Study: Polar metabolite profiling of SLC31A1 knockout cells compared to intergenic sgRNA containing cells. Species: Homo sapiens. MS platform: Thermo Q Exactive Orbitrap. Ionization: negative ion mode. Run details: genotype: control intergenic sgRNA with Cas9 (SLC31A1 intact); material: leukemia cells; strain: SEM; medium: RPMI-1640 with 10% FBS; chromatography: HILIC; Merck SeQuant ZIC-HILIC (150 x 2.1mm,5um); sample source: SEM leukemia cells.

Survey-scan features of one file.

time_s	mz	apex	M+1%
30	138.020	5.1e5	-
48	116.928	9.5e5	-
51	132.057	4.3e5	-
51	171.067	2.4e5	-
51	121.052	2.2e5	-
51	133.052	1.7e5	-
58	245.971	1.9e6	8
71	273.883	2.5e5	-
80	106.041	3.3e5	-
80	132.057	1.9e5	-
82	172.958	7.8e5	-
91	834.533	1.1e6	71
91	836.551	9.8e5	48
91	883.540	8.0e5	-
91	747.521	6.6e5	-
91	865.509	4.4e5	53
91	812.550	4.3e5	48
91	810.534	3.6e5	45
91	909.555	3.5e5	49
91	819.523	1.8e5	46
91	857.525	1.7e5	60
92	748.533	6.8e5	51
92	863.572	6.5e5	56
92	861.557	5.0e5	59
92	786.535	4.6e5	53
92	911.570	4.3e5	47
92	774.550	4.3e5	-
92	775.555	3.9e5	-
92	98.398	2.7e5	-
92	913.585	2.3e5	-
92	87.619	1.8e5	-
92	169.008	1.7e5	-
93	534.302	8.4e5	27
93	764.529	7.0e5	62
93	722.517	5.1e5	-
93	456.274	4.3e5	-
93	760.519	4.0e5	-
93	776.564	3.9e5	45
93	72.703	2.7e5	-
93	254.249	1.7e5	-
94	312.291	1.8e6	20
94	284.260	1.5e6	18
94	626.274	1.3e6	28
94	750.550	1.0e6	-
94	434.309	8.8e5	28
94	328.286	7.3e5	24
94	282.280	6.0e5	23
94	697.295	4.7e5	41
94	473.283	4.7e5	42
94	884.543	4.0e5	-
94	536.504	3.0e5	42
94	668.284	2.3e5	-
94	326.270	2.1e5	-
94	300.291	2.1e5	-
94	406.278	1.9e5	-
94	239.060	1.7e5	-
94	298.275	1.7e5	-
94	506.271	1.6e5	-
95	844.578	4.0e5	-
95	106.041	4.0e5	-
95	165.041	3.1e5	-
95	421.227	2.5e5	-
95	163.062	2.4e5	-
95	132.057	2.4e5	-
95	381.247	2.3e5	-
97	766.546	1.6e6	43
97	744.558	9.0e5	50
97	894.591	4.8e5	-
97	860.616	2.9e5	-
97	896.606	2.9e5	36
97	353.216	2.7e5	-
97	752.562	2.2e5	-
97	223.028	2.0e5	-
97	873.612	1.7e5	-
98	848.609	1.9e6	-
98	870.593	8.6e5	-
98	868.577	8.1e5	66
98	742.543	7.3e5	50
98	818.560	6.8e5	-
98	842.562	5.3e5	-
98	866.562	4.3e5	56
98	892.576	4.0e5	58
98	311.150	3.4e5	-
98	311.184	1.8e5	-
98	700.440	1.7e5	-
99	792.544	1.4e6	45
99	183.011	6.7e5	-
99	318.980	4.8e5	-
99	257.239	2.4e5	-
99	856.614	1.7e5	-
100	846.594	2.0e6	52
100	268.983	1.4e6	-
100	281.249	1.1e6	18
100	763.566	1.1e6	-
100	298.943	8.2e5	-
100	751.554	6.0e5	-
100	265.148	6.0e5	-
100	794.558	5.8e5	-
100	716.527	4.1e5	-
100	393.769	3.4e5	-
